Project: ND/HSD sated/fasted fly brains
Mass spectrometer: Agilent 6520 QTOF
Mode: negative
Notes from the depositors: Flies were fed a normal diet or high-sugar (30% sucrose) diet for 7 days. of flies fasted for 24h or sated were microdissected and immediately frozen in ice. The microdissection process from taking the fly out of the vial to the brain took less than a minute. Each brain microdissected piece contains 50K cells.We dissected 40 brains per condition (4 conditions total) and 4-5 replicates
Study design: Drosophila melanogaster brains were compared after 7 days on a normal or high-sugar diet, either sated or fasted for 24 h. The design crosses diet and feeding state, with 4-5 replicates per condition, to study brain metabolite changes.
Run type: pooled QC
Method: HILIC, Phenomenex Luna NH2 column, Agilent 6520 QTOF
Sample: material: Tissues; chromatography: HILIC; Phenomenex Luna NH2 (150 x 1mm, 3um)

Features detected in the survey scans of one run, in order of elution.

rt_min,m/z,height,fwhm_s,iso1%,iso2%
2.44,186.973,2.2e3,25,-,-
2.44,364.222,1.9e3,29,-,-
2.44,123.011,1.8e3,19,-,-
2.44,379.218,1.6e3,14,-,-
2.44,380.220,1.2e3,31,-,-
2.44,395.220,1.1e3,9,-,-
2.44,302.286,9.9e2,11,-,-
2.44,366.227,9.8e2,6,-,-
2.44,129.091,9.3e2,40,-,-
2.44,310.306,9.3e2,9,-,-
2.44,659.487,8.9e2,14,-,-
2.44,333.232,7.1e2,10,-,-
2.44,1034.991,6.9e2,24,-,-
2.45,211.046,1.2e3,40,-,-
2.45,135.047,1.2e3,20,-,-
2.45,691.974,1.1e3,22,-,-
2.45,409.207,1.0e3,11,-,-
2.45,326.235,1.0e3,28,-,-
2.45,402.315,9.2e2,12,-,-
2.45,237.097,8.3e2,8,-,-
2.45,158.125,7.3e2,16,-,-
2.47,171.137,1.6e3,55,-,-
2.47,366.333,1.4e3,7,-,-
2.47,168.963,1.2e3,22,-,-
2.47,292.890,8.0e2,10,-,-
2.47,209.066,6.9e2,18,-,-
2.47,795.547,6.9e2,13,-,-
2.49,199.153,2.3e3,14,-,-
2.49,328.248,2.0e3,14,-,-
2.49,156.949,1.0e3,22,-,-
2.49,394.210,8.1e2,9,-,-
2.49,149.003,6.9e2,11,-,-
2.50,155.946,1.6e3,13,-,-
2.50,115.076,1.4e3,23,-,-
2.50,121.030,1.1e3,15,-,-
2.50,161.027,9.0e2,12,-,-
2.52,173.957,1.9e3,13,-,-
2.52,248.971,1.8e3,11,-,-
2.52,232.923,1.5e3,12,-,-
2.52,715.508,8.9e2,10,-,-
2.52,256.237,7.8e2,17,-,-
2.54,174.955,1.4e3,11,-,-
2.54,370.251,1.2e3,7,-,-
2.54,181.135,9.6e2,11,-,-
2.54,409.306,9.2e2,9,-,-
2.54,1031.981,8.9e2,23,-,-
2.55,143.107,2.1e3,29,-,-
2.55,211.133,1.9e3,10,-,-
2.55,727.993,1.5e3,15,-,-
2.55,248.974,1.3e3,14,-,-
2.55,230.094,8.6e2,7,-,-
2.55,261.061,7.3e2,13,-,-
2.55,1010.022,7.3e2,17,-,-
2.57,212.074,1.5e3,25,-,-
2.57,159.082,1.1e3,9,-,-
2.60,699.496,1.7e3,8,-,-
2.60,758.564,1.1e3,6,-,-
2.60,136.016,1.1e3,11,-,-
2.60,236.176,9.8e2,15,-,-
2.60,855.982,9.2e2,12,-,-
2.62,848.604,1.8e3,7,39,-
2.62,697.480,1.7e3,6,60,-
2.62,766.524,1.6e3,7,48,-
2.62,812.542,1.5e3,7,49,-
2.62,762.524,1.3e3,9,55,-
2.62,802.563,1.1e3,7,61,100
2.62,940.001,1.1e3,17,-,-
2.62,828.574,1.1e3,10,61,-
2.62,768.544,1.0e3,8,-,-
2.62,830.597,1.0e3,8,-,-
2.62,193.058,8.2e2,7,-,-
2.62,1042.038,8.1e2,28,-,-
2.62,723.493,7.6e2,7,-,-
2.64,838.561,1.9e3,5,48,-
2.64,768.532,1.2e3,8,-,-
2.64,695.461,9.4e2,15,-,-
2.64,757.569,7.1e2,8,-,-
2.64,429.331,6.8e2,5,-,-
2.65,401.302,1.6e3,6,-,-
2.65,283.116,1.0e3,5,-,-
2.65,217.098,7.8e2,5,-,-
2.67,584.357,1.9e3,6,-,-
2.67,230.093,1.2e3,10,-,-
2.67,341.272,8.0e2,7,-,-
2.69,614.311,2.3e3,4,-,-
2.69,504.309,2.1e3,5,39,-
2.69,590.313,1.7e3,5,-,-
2.69,506.324,1.7e3,6,30,-
2.69,616.326,1.6e3,7,37,-
2.69,480.308,1.5e3,5,-,-
2.69,455.219,1.2e3,6,-,-
2.69,457.233,1.2e3,5,-,-
2.69,429.203,1.0e3,5,-,-
2.69,199.166,9.2e2,7,-,-
2.69,459.251,9.1e2,5,-,-
2.69,152.994,7.9e2,6,-,-
2.69,460.260,7.8e2,8,-,-
2.70,528.290,2.4e3,6,21,50
2.70,407.220,2.3e3,6,-,-
2.70,409.234,2.2e3,6,23,-
